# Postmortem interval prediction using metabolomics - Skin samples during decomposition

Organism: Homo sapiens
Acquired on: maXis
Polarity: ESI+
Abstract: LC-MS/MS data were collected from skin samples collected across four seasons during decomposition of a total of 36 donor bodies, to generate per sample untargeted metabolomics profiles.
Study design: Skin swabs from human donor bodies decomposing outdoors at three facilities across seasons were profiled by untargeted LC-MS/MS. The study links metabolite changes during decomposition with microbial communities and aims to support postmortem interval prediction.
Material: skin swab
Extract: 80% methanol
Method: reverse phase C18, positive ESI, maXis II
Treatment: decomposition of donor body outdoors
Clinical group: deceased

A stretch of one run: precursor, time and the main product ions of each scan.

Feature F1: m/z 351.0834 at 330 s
121.100 <24>
123.039 <22>
123.071 <18>
123.119 <15>
147.115 <20>
149.043 <21>
149.064 <74>
150.072 <28>
163.106 <17>
163.145 <22>
165.001 <15>
171.075 <17>
179.103 <19>
209.097 <19>
209.133 <20>
236.112 <17>
239.049 <19>
243.184 <15>
243.210 <17>
261.230 <36>
267.057 <19>
267.158 <18>
294.137 <15>
334.210 <19>
335.159 <17>
349.166 <62>
349.218 <18>
351.088 <100>

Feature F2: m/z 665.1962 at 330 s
177.046 <6>
195.144 <4>
227.139 <5>
243.061 <5>
275.094 <5>
285.167 <6>
337.106 <100>
338.107 <12>
339.098 <6>
349.200 <15>
350.176 <5>
350.212 <8>
351.095 <5>
351.186 <6>
351.216 <15>
351.244 <5>
352.194 <4>
353.053 <6>
353.086 <6>
353.202 <6>
353.264 <4>
355.067 <4>
379.132 <7>
565.268 <5>
662.385 <7>
663.286 <5>
663.380 <8>
663.426 <6>

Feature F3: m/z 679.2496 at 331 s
337.103 <64>
337.232 <4>
338.104 <10>
363.209 <3>
365.133 <100>
365.225 <3>
366.137 <25>
367.146 <3>
367.222 <5>
677.409 <3>

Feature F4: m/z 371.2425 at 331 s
97.105 <5>
101.095 <3>
105.039 <2>
125.001 <2>
125.100 <3>
127.110 <2>
129.052 <2>
147.068 <2>
149.059 <3>
161.071 <2>
171.103 <3>
189.111 <15>
190.109 <5>
193.133 <2>
220.089 <2>
227.129 <14>
228.120 <3>
245.062 <3>
263.070 <2>
271.197 <2>
285.063 <2>
303.112 <3>
319.111 <4>
354.104 <3>
369.141 <2>
369.232 <3>
369.324 <3>
371.243 <100>

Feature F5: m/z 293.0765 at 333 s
81.033 <6>
107.050 <4>
123.050 <7>
123.081 <3>
133.100 <5>
149.062 <9>
149.097 <2>
151.112 <4>
153.062 <7>
155.106 <5>
181.055 <5>
181.119 <1>
200.020 <3>
208.008 <2>
218.080 <6>
237.910 <2>
253.115 <5>
259.201 <3>
275.191 <4>
277.180 <4>
277.220 <16>
291.168 <7>
291.203 <10>
293.075 <100>

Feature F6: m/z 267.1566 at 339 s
93.068 <5>
105.035 <4>
107.045 <5>
109.098 <3>
131.090 <3>
136.013 <3>
137.032 <6>
139.114 <4>
141.056 <6>
151.152 <5>
157.084 <3>
165.087 <2>
166.098 <4>
175.158 <4>
194.187 <6>
207.173 <4>
209.123 <7>
213.127 <3>
215.176 <6>
223.204 <7>
225.157 <3>
240.208 <3>
245.047 <4>
248.244 <4>
249.150 <3>
265.087 <3>
265.130 <3>
267.154 <100>

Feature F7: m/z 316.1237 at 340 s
105.032 <10>
149.059 <100>
150.062 <9>
279.232 <10>
280.230 <3>

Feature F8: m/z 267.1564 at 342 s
105.036 <4>
125.101 <8>
155.098 <4>
175.106 <4>
185.136 <5>
209.116 <3>
220.012 <6>
223.209 <5>
233.187 <8>
249.141 <6>
251.201 <10>
255.074 <3>
257.977 <6>
265.134 <8>
265.207 <6>
265.247 <4>
267.156 <100>

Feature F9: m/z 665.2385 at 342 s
337.102 <42>
338.105 <9>
349.205 <3>
351.118 <100>
352.091 <7>
352.125 <18>
353.125 <4>

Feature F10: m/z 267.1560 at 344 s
122.108 <6>
122.158 <2>
125.099 <3>
135.116 <4>
151.054 <3>
155.094 <12>
162.106 <3>
183.112 <3>
187.155 <4>
204.015 <2>
209.116 <4>
212.094 <3>
219.170 <2>
223.205 <4>
233.186 <8>
236.224 <2>
247.203 <4>
249.171 <6>
249.220 <2>
251.087 <3>
251.145 <6>
251.198 <21>
265.229 <6>
267.155 <100>

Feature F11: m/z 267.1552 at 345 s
83.084 <3>
109.085 <5>
111.120 <4>
159.007 <4>
160.983 <4>
165.106 <5>
169.120 <3>
173.093 <6>
173.129 <4>
187.096 <6>
197.010 <1>
205.042 <4>
205.190 <3>
221.059 <3>
226.082 <3>
227.097 <2>
239.083 <3>
249.139 <8>
249.232 <3>
251.201 <8>
261.040 <3>
267.156 <100>

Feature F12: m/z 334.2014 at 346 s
147.120 <6>
149.058 <100>
150.068 <23>
179.008 <4>
181.044 <6>
201.122 <6>
216.014 <10>
231.030 <4>
255.218 <6>
256.233 <8>
273.138 <5>
274.252 <5>
297.239 <6>
299.175 <6>
314.257 <3>
315.107 <7>
315.163 <4>
317.122 <8>
319.066 <9>
319.223 <3>
323.774 <8>
332.190 <11>
332.237 <6>
332.665 <6>
334.201 <48>

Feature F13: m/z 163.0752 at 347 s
105.035 <87>
105.966 <6>
108.080 <15>
163.073 <100>

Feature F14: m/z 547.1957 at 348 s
131.111 <4>
161.052 <5>
165.057 <5>
187.112 <4>
191.105 <4>
215.086 <4>
218.156 <4>
233.060 <3>
233.080 <5>
239.108 <4>
245.072 <4>
253.131 <3>
261.110 <7>
277.160 <4>
291.194 <4>
293.205 <3>
321.131 <3>
335.201 <3>
337.103 <100>
338.102 <19>
339.108 <5>
431.256 <3>
469.116 <3>
489.294 <5>
490.306 <3>
514.351 <4>
527.013 <4>
545.342 <28>

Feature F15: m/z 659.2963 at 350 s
337.109 <17>
338.113 <4>
345.180 <100>
346.176 <15>
347.184 <6>
365.125 <5>
657.342 <4>

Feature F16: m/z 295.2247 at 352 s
97.068 <26>
127.100 <28>
137.105 <26>
137.127 <21>
155.088 <24>
167.139 <32>
178.984 <20>
181.124 <17>
183.115 <18>
188.154 <23>
189.115 <29>
193.107 <29>
195.139 <26>
195.170 <18>
209.122 <22>
216.121 <17>
223.138 <20>
231.036 <20>
250.187 <19>
257.173 <17>
259.207 <48>
275.185 <26>
276.234 <33>
277.186 <18>
277.220 <53>
279.223 <59>
293.207 <94>
295.222 <100>

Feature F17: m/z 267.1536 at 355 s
109.100 <10>
111.114 <7>
116.076 <4>
125.080 <5>
179.140 <8>
183.097 <5>
211.081 <5>
231.200 <6>
237.127 <7>
249.149 <5>
249.224 <8>
251.148 <5>
267.155 <100>

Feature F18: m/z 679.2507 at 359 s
337.103 <100>
338.108 <17>
365.134 <71>
366.100 <5>
366.136 <12>

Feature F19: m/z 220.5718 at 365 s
105.034 <100>
161.098 <15>
163.072 <46>
196.960 <12>
203.196 <7>
210.033 <9>
213.984 <9>
214.988 <17>
215.019 <9>
218.058 <23>

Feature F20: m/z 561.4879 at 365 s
133.082 <22>
160.057 <23>
163.079 <39>
175.115 <23>
177.093 <28>
209.118 <21>
209.166 <26>
219.102 <22>
225.108 <24>
227.132 <23>
241.125 <22>
243.077 <21>
263.132 <24>
269.163 <26>
282.134 <27>
282.247 <22>
293.078 <22>
327.183 <22>
345.202 <44>
346.204 <29>
353.216 <28>
381.123 <26>
405.240 <22>
445.257 <40>
477.244 <24>
545.348 <26>
559.333 <53>
559.387 <100>

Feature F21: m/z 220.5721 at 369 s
105.036 <71>
127.064 <13>
163.074 <100>
164.065 <5>
164.083 <7>
182.965 <10>
191.021 <5>
215.021 <3>
216.028 <10>

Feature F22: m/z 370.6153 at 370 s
105.036 <72>
105.069 <10>
106.038 <6>
155.105 <8>
157.092 <17>
163.076 <100>
164.076 <22>
173.120 <7>
179.009 <8>
185.153 <9>
205.195 <6>
207.170 <7>
212.981 <10>
222.111 <8>
235.177 <7>
235.209 <6>
253.005 <6>
254.008 <8>
261.214 <11>
289.292 <6>
317.013 <7>
318.023 <7>
335.297 <8>
353.271 <8>
368.080 <12>
368.111 <9>
368.148 <20>
368.207 <6>

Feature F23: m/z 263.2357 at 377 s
105.075 <53>
127.111 <88>
131.052 <85>
135.117 <68>
147.123 <46>
180.182 <72>
189.162 <68>
201.080 <64>
221.125 <55>
245.234 <100>
247.114 <56>
257.123 <33>
261.110 <95>

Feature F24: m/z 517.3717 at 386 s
89.059 <6>
117.092 <4>
133.087 <4>
165.102 <4>
177.115 <7>
197.108 <2>
203.138 <4>
207.166 <2>
216.097 <2>
221.130 <3>
227.066 <3>
227.124 <3>
233.079 <3>
239.143 <2>
245.146 <3>
275.205 <2>
289.167 <3>
305.226 <3>
327.238 <2>
417.224 <3>
495.227 <3>
497.309 <2>
497.349 <2>
503.312 <3>
515.190 <3>
515.270 <3>
515.344 <10>
517.367 <100>

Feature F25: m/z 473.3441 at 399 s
89.058 <10>
102.062 <4>
113.069 <3>
117.038 <4>
117.090 <7>
118.097 <5>
133.086 <6>
147.131 <4>
173.067 <5>
175.081 <4>
175.140 <6>
177.120 <4>
234.170 <4>
280.171 <4>
297.171 <4>
299.229 <3>
309.195 <4>
318.197 <4>
439.331 <5>
455.335 <5>
456.331 <3>
457.342 <4>
458.377 <6>
470.324 <3>
471.228 <5>
471.267 <4>
471.327 <11>
473.344 <100>

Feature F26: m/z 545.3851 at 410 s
89.058 <22>
109.104 <30>
109.898 <22>
133.106 <31>
163.140 <22>
177.125 <21>
211.170 <26>
227.049 <21>
227.127 <37>
283.136 <25>
329.168 <24>
329.196 <24>
337.038 <45>
337.089 <51>
339.304 <23>
376.167 <35>
427.182 <28>
458.273 <22>
467.351 <24>
487.287 <50>
487.332 <42>
524.417 <24>
525.276 <22>
528.363 <24>
529.320 <28>
542.409 <26>
543.307 <45>
543.380 <100>

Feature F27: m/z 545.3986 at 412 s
149.054 <1>
165.058 <1>
177.111 <2>
189.104 <1>
190.122 <1>
219.132 <1>
247.137 <1>
247.209 <2>
257.137 <1>
261.113 <2>
265.248 <1>
310.209 <1>
323.242 <1>
336.847 <1>
337.101 <6>
401.210 <1>
429.261 <1>
432.304 <1>
489.246 <1>
496.350 <1>
509.353 <1>
524.392 <1>
527.389 <1>
543.208 <2>
543.242 <1>
543.325 <5>
543.373 <3>
545.395 <100>

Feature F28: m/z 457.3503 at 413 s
127.147 <1>
151.108 <1>
171.116 <2>
187.151 <3>
201.144 <2>
203.170 <2>
207.172 <4>
208.142 <1>
208.181 <1>
219.215 <1>
229.161 <4>
231.173 <3>
233.155 <6>
234.158 <1>
237.149 <1>
241.247 <2>
247.165 <2>
248.166 <1>
251.174 <2>
381.310 <1>
397.317 <2>
437.309 <1>
437.341 <5>
438.356 <3>
439.294 <1>
441.333 <1>
455.346 <23>
457.349 <100>

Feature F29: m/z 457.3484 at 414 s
109.100 <1>
163.143 <2>
177.109 <3>
179.115 <2>
187.147 <2>
207.124 <1>
207.168 <6>
208.186 <3>
229.158 <7>
231.130 <2>
233.156 <6>
234.146 <3>
243.166 <2>
244.141 <2>
247.177 <2>
248.149 <2>
249.150 <2>
263.203 <1>
303.181 <1>
315.272 <1>
327.139 <3>
402.358 <2>
421.326 <2>
437.338 <2>
439.337 <2>
441.350 <2>
455.350 <35>
457.347 <100>

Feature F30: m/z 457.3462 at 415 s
102.049 <1>
109.100 <2>
149.057 <2>
161.130 <1>
166.167 <1>
167.091 <2>
168.146 <1>
173.109 <1>
175.101 <1>
176.104 <1>
207.169 <2>
229.166 <1>
233.186 <3>
258.227 <1>
271.081 <1>
279.202 <1>
283.216 <2>
327.146 <2>
340.686 <1>
358.289 <2>
415.298 <2>
422.411 <1>
437.324 <3>
439.290 <2>
455.216 <1>
455.256 <1>
455.347 <6>
457.346 <100>

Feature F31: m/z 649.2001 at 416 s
105.032 <3>
149.053 <10>
178.095 <3>
195.140 <3>
229.166 <3>
248.192 <3>
296.286 <3>
311.254 <7>
316.147 <3>
326.192 <4>
337.103 <87>
338.109 <14>
355.280 <3>
365.141 <18>
405.312 <3>
646.391 <3>
647.267 <3>
647.327 <5>
647.429 <16>
649.204 <100>

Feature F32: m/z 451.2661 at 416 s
85.101 <21>
105.069 <13>
109.105 <13>
131.031 <25>
133.085 <18>
143.068 <25>
160.928 <19>
187.071 <19>
187.110 <13>
201.124 <14>
207.180 <13>
215.095 <13>
253.118 <22>
257.252 <16>
281.233 <22>
283.109 <14>
320.191 <17>
361.149 <15>
391.304 <14>
431.316 <22>
433.294 <14>
435.359 <32>
436.379 <20>
449.187 <17>
449.244 <31>
449.294 <16>
449.335 <27>
451.262 <100>

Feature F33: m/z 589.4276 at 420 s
163.073 <2>
175.117 <6>
198.187 <3>
235.095 <3>
237.215 <3>
243.169 <3>
263.160 <3>
275.195 <2>
284.163 <2>
291.154 <2>
299.218 <2>
318.188 <3>
332.079 <4>
337.105 <3>
367.213 <3>
382.149 <2>
391.334 <3>
408.192 <2>
411.319 <3>
411.356 <10>
412.363 <6>
457.317 <3>
482.249 <3>
549.301 <3>
554.359 <3>
586.373 <3>
587.409 <5>
589.425 <100>

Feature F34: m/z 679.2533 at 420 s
337.105 <34>
338.106 <7>
365.136 <64>
366.138 <13>
677.479 <100>

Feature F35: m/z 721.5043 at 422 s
113.095 <3>
227.124 <4>
233.069 <3>
234.117 <3>
239.145 <3>
243.158 <4>
275.219 <3>
331.261 <4>
337.101 <3>
337.207 <4>
338.112 <5>
355.290 <7>
365.132 <5>
369.311 <4>
399.174 <3>
405.226 <3>
407.188 <11>
433.267 <3>
441.082 <3>
456.332 <4>
702.497 <3>
703.400 <3>
718.434 <3>
719.351 <4>
719.420 <4>
719.458 <3>
719.491 <3>
721.506 <100>

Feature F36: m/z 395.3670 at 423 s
81.073 <64>
95.083 <50>
97.101 <59>
98.987 <34>
105.067 <64>
117.067 <35>
125.134 <65>
133.084 <53>
133.105 <48>
139.083 <39>
157.107 <34>
159.121 <100>
162.145 <63>
173.128 <79>
177.171 <34>
189.114 <41>
195.084 <32>
195.123 <91>
201.168 <44>
213.158 <62>
227.166 <35>
227.183 <44>
229.193 <47>
241.201 <60>
247.243 <58>
339.299 <40>
377.327 <35>
393.286 <54>

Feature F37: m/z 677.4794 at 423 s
337.104 <54>
338.108 <7>
363.166 <4>
365.138 <100>
366.141 <17>
675.436 <5>
677.478 <86>

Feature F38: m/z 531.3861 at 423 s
125.100 <6>
137.101 <4>
167.111 <7>
181.120 <5>
205.074 <6>
205.195 <4>
219.191 <5>
233.120 <8>
239.098 <5>
247.047 <4>
254.264 <4>
278.123 <4>
319.222 <9>
320.215 <4>
353.258 <4>
363.215 <4>
365.109 <5>
371.322 <5>
392.240 <6>
392.290 <4>
408.243 <5>
411.270 <5>
490.284 <4>
511.397 <6>
512.354 <4>
528.236 <5>
529.346 <25>
531.387 <100>

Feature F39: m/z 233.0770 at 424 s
233.009 <8>
233.076 <100>

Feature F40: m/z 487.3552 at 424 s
103.029 <4>
136.036 <6>
151.096 <5>
161.123 <4>
171.089 <4>
179.177 <4>
187.077 <6>
191.179 <5>
205.204 <4>
227.236 <4>
247.144 <4>
265.157 <4>
275.103 <6>
283.187 <5>
287.278 <4>
300.261 <4>
305.174 <4>
312.264 <4>
313.278 <5>
314.276 <4>
385.232 <4>
425.301 <4>
427.341 <5>
467.412 <4>
469.374 <4>
485.303 <12>
485.346 <14>
487.353 <100>

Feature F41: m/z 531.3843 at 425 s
95.085 <16>
127.110 <22>
161.092 <15>
163.075 <16>
175.125 <17>
179.097 <14>
185.153 <17>
189.096 <16>
193.110 <15>
201.137 <16>
209.116 <22>
229.197 <15>
231.158 <26>
233.111 <30>
235.082 <20>
291.222 <15>
321.234 <23>
325.195 <24>
370.177 <21>
389.245 <19>
425.309 <15>
494.346 <17>
511.368 <20>
513.358 <19>
515.389 <15>
528.341 <15>
529.286 <53>
529.360 <100>

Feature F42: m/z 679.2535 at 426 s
251.114 <3>
337.101 <43>
338.108 <9>
365.086 <11>
365.135 <100>
366.082 <4>
366.139 <17>
451.272 <4>
677.239 <6>
677.468 <39>

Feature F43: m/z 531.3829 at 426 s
89.065 <5>
117.096 <6>
123.120 <6>
133.105 <4>
163.072 <3>
171.106 <4>
175.129 <8>
177.129 <4>
188.136 <5>
224.140 <3>
233.093 <5>
233.179 <8>
269.156 <3>
278.211 <4>
295.248 <3>
325.206 <7>
363.204 <5>
399.132 <4>
401.209 <3>
453.301 <4>
458.297 <5>
473.267 <3>
486.341 <3>
513.372 <5>
529.189 <4>
529.281 <7>
529.346 <13>
531.376 <100>

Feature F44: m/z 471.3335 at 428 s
97.085 <23>
107.079 <29>
163.150 <24>
173.076 <31>
185.118 <25>
189.113 <100>
192.147 <44>
211.169 <30>
221.113 <25>
243.182 <29>
253.186 <27>
261.110 <24>
286.197 <31>
297.003 <30>
297.257 <30>
313.131 <25>
344.229 <27>
399.236 <27>
411.353 <37>
429.372 <70>
431.168 <37>
435.334 <51>
443.317 <24>
452.348 <44>
453.284 <32>
453.353 <89>
469.296 <35>
469.324 <44>

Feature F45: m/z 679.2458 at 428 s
133.088 <3>
243.088 <4>
337.106 <49>
338.108 <13>
365.130 <100>
366.138 <23>
521.331 <4>
676.485 <5>
677.305 <3>
677.370 <9>
677.421 <13>
677.473 <44>

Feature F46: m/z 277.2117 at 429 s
131.067 <8>
139.115 <10>
233.128 <8>
259.206 <6>
274.343 <4>
277.209 <100>

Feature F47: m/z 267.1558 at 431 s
95.083 <6>
121.103 <7>
123.068 <8>
123.123 <9>
149.090 <6>
151.078 <5>
223.181 <5>
249.135 <11>
251.179 <10>
251.230 <7>
267.152 <100>

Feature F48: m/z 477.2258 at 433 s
111.118 <16>
127.096 <20>
135.073 <17>
137.060 <17>
153.092 <17>
171.117 <15>
191.184 <20>
197.134 <17>
198.990 <15>
207.186 <17>
221.112 <34>
241.166 <19>
265.140 <18>
267.154 <17>
276.243 <20>
283.170 <18>
283.193 <20>
291.229 <15>
301.197 <18>
314.270 <15>
321.260 <15>
415.329 <19>
429.317 <15>
443.344 <22>
461.314 <28>
461.365 <33>
475.301 <37>
477.228 <100>

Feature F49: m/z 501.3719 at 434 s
153.093 <4>
165.087 <6>
168.979 <4>
209.122 <3>
221.138 <3>
227.113 <3>
251.230 <3>
267.155 <3>
271.232 <4>
280.030 <3>
291.169 <3>
300.286 <3>
306.253 <3>
309.219 <3>
315.204 <3>
346.170 <4>
381.237 <3>
403.264 <3>
441.301 <3>
473.257 <4>
483.371 <4>
484.371 <4>
485.333 <3>
498.366 <4>
499.297 <9>
499.326 <7>
499.384 <19>
501.373 <100>

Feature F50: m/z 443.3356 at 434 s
109.094 <6>
135.092 <10>
135.119 <6>
173.097 <7>
177.174 <9>
179.057 <6>
183.097 <6>
187.157 <7>
188.026 <7>
191.186 <7>
213.161 <6>
217.191 <7>
257.184 <8>
285.239 <7>
313.214 <6>
315.066 <8>
323.283 <6>
399.296 <6>
401.388 <6>
424.397 <8>
425.318 <8>
425.345 <11>
426.340 <8>
427.301 <12>
427.359 <6>
428.302 <6>
441.324 <33>
443.333 <100>

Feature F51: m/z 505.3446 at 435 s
93.073 <3>
121.109 <3>
169.090 <3>
171.068 <3>
175.138 <4>
176.142 <3>
192.093 <3>
200.145 <3>
221.136 <4>
227.120 <6>
248.226 <3>
263.145 <3>
279.251 <3>
280.190 <3>
297.250 <3>
319.192 <3>
337.138 <4>
343.196 <4>
378.191 <3>
379.170 <3>
385.294 <3>
393.307 <3>
459.339 <3>
489.337 <4>
502.394 <5>
503.338 <7>
503.385 <4>
505.345 <100>
